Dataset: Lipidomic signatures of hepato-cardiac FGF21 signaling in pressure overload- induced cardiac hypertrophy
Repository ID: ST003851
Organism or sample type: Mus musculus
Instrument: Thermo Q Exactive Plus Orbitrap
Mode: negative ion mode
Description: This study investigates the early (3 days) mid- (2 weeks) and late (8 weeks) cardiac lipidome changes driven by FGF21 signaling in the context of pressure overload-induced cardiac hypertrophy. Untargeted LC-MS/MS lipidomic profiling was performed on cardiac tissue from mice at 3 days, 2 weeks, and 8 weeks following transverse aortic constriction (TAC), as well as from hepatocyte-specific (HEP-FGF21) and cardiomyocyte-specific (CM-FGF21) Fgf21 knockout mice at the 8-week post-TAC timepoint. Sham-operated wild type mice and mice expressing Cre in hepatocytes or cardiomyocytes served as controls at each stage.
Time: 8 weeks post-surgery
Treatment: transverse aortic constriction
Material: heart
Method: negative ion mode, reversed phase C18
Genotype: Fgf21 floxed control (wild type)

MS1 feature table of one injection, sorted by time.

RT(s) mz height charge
68 465.2738 3.7e5 -
68 540.3225 2.4e5 -
68 567.2014 1.8e5 -
68 613.2065 1.3e5 -
68 566.2035 8.7e4 -
68 612.2092 7.5e4 -
69 187.8877 3.9e5 -
69 164.8944 3.0e5 -
69 564.2037 2.5e5 -
69 959.6114 2.1e5 1
69 178.8577 1.3e5 -
69 532.2657 8.9e4 -
69 287.0124 5.8e4 -
70 210.8478 1.1e5 -
71 255.2317 1.0e5 -
72 859.5881 3.9e5 1
72 473.2827 3.7e5 -
72 1061.6799 1.3e5 -
72 624.3522 1.1e5 -
72 612.2609 6.4e4 -
72 465.0179 6.0e4 -
74 689.2597 3.4e5 1
74 255.2329 3.3e5 1
74 688.2616 3.3e5 -
74 158.0810 3.1e5 -
74 530.3023 2.8e5 1
74 557.3210 2.5e5 -
74 480.2994 2.2e5 -
74 762.6007 1.3e5 -
74 643.2540 1.2e5 -
74 608.3187 1.2e5 -
74 839.6191 1.0e5 1
74 333.0182 7.9e4 -
74 269.2123 7.7e4 -
74 444.3336 7.5e4 -
74 483.0088 7.3e4 -
74 725.6415 5.7e4 -
75 158.8918 2.9e5 -
75 267.0063 6.7e4 -
75 172.0967 2.4e5 1
75 1062.6838 7.4e4 -
76 299.2594 1.0e5 -
76 488.3597 7.5e4 -
76 152.9956 6.1e4 -
76 305.0231 6.0e4 -
76 680.3250 5.9e4 -
77 281.2488 3.0e5 1
77 592.3624 1.4e5 -
77 470.3489 1.1e5 -
77 506.3252 1.0e5 -
77 358.8483 6.4e4 -
77 295.2280 1.0e5 -
80 390.2691 2.5e5 1
80 177.8589 1.5e5 -
80 584.3575 1.4e5 -
80 176.8582 8.1e4 -
80 164.8943 3.5e5 -
80 332.8559 1.9e5 -
80 218.8772 1.3e5 -
81 334.8555 3.5e5 -
81 178.8577 1.5e5 -
81 179.8590 9.3e4 -
82 524.3360 2.5e5 1
82 190.8583 8.7e4 -
82 450.3594 7.1e4 -
84 197.8513 7.2e4 -
86 526.3517 3.0e5 1
86 494.3257 6.9e4 -
87 258.9008 3.7e5 -
88 198.8635 2.7e5 -
88 176.8580 7.7e4 -
88 209.8798 6.1e4 -
90 176.8582 7.1e4 -
90 245.8242 3.6e5 -
90 466.2940 1.2e5 1
92 462.2995 3.9e5 1
92 192.8553 6.3e4 -
93 248.8256 3.3e5 -
93 206.8783 5.9e4 -
95 217.8776 2.7e5 -
95 341.8844 8.2e4 -
95 210.8478 7.4e4 -
97 245.8946 3.6e5 -
97 171.8842 1.6e5 -
97 205.8770 8.6e4 -
97 241.8251 7.2e4 -
97 195.8543 6.5e4 -
97 242.8233 3.5e5 -
97 161.8928 3.2e5 -
97 333.8566 3.1e5 -
97 198.9034 3.0e5 -
97 180.8549 6.2e4 -
98 182.8606 1.0e5 -
98 247.8237 9.7e4 -
98 201.8790 7.8e4 -
100 330.8575 2.0e5 -
100 652.3836 6.1e4 -
101 367.0202 5.8e4 -
102 859.5879 3.4e5 1
102 682.3398 3.4e5 1
102 716.2932 2.8e5 -
102 717.2912 2.5e5 1
102 558.3335 2.2e5 -
102 508.3307 1.8e5 1
102 585.3523 1.7e5 1
102 636.3499 1.2e5 -
102 839.6195 9.2e4 -
102 762.6008 7.7e4 1
102 671.2857 7.2e4 -
102 212.9973 5.8e4 -
103 158.0810 3.0e5 1
103 283.2644 1.3e5 -
103 560.3311 6.3e4 -
103 820.2157 5.8e4 -
105 564.3310 1.4e5 -
106 594.3782 2.5e5 1
107 161.8844 3.5e5 -
108 427.1585 2.2e5 -
108 327.2335 1.8e5 -
108 443.1533 1.5e5 -
108 505.1131 7.4e4 -
108 502.1142 7.0e4 -
108 330.8575 2.7e5 -
108 176.8582 7.8e4 -
112 178.8577 1.4e5 -
114 150.8882 3.1e5 -
114 210.8478 8.4e4 -
115 161.8928 3.9e5 -
115 504.1506 3.7e5 -
115 505.1489 3.5e5 -
115 164.8943 3.4e5 -
115 501.1516 3.2e5 -
115 506.1507 2.7e5 -
115 509.1517 2.4e5 -
115 429.1954 1.9e5 -
115 503.1499 1.9e5 -
115 667.5328 1.6e5 -
115 164.8879 1.4e5 -
115 152.8853 1.3e5 -
115 177.9074 1.2e5 -
115 325.1808 1.2e5 1
115 244.9036 1.2e5 -
115 473.2829 1.0e5 -
115 161.8882 9.3e4 -
115 158.8894 8.3e4 -
115 355.0201 8.1e4 -
116 218.8772 1.3e5 -
116 162.8872 1.0e5 -
116 746.6142 1.0e5 -
116 196.8780 9.5e4 -
116 415.0213 7.9e4 -
116 176.8583 7.0e4 -
116 279.1637 6.3e4 -
117 158.0810 2.9e5 -
117 178.8577 1.4e5 -
118 245.0041 5.8e4 -
118 403.1586 1.0e5 -
118 419.1539 7.2e4 -
120 210.8478 8.2e4 -
121 184.8887 3.8e5 -
122 554.3832 6.6e4 -
123 161.8928 3.2e5 -
125 330.8575 2.7e5 -
126 215.0092 4.0e5 -
126 176.8583 7.2e4 -
127 178.8577 1.5e5 -
127 379.1588 8.4e4 -
127 395.1536 7.9e4 -
129 466.3303 6.4e4 -
129 494.3260 7.6e4 -
130 210.8478 9.2e4 -
134 180.9724 1.3e5 -
134 184.8887 4.0e5 -
134 161.8928 3.2e5 -
136 330.8575 3.0e5 -
139 210.8478 7.8e4 -
143 176.8583 7.7e4 -
143 210.8478 6.6e4 -
144 178.8577 1.4e5 -
145 218.8772 1.2e5 -
147 176.8583 6.8e4 -
148 210.8477 8.2e4 -
151 218.8772 1.3e5 -
151 622.4092 7.2e4 -
153 176.8581 6.3e4 -
156 508.3410 7.2e4 -
156 218.8772 1.2e5 -
156 228.8533 6.5e4 -
158 619.0835 6.0e4 -
159 178.8577 1.5e5 -
160 590.0899 8.0e4 -
160 245.0041 6.0e4 -
161 374.1727 4.0e5 -
161 158.0810 3.0e5 -
161 330.8576 2.7e5 -
161 859.5883 1.4e5 -
161 436.1322 1.3e5 -
161 434.1313 9.1e4 -
161 563.0702 7.4e4 -
161 324.8946 6.5e4 -
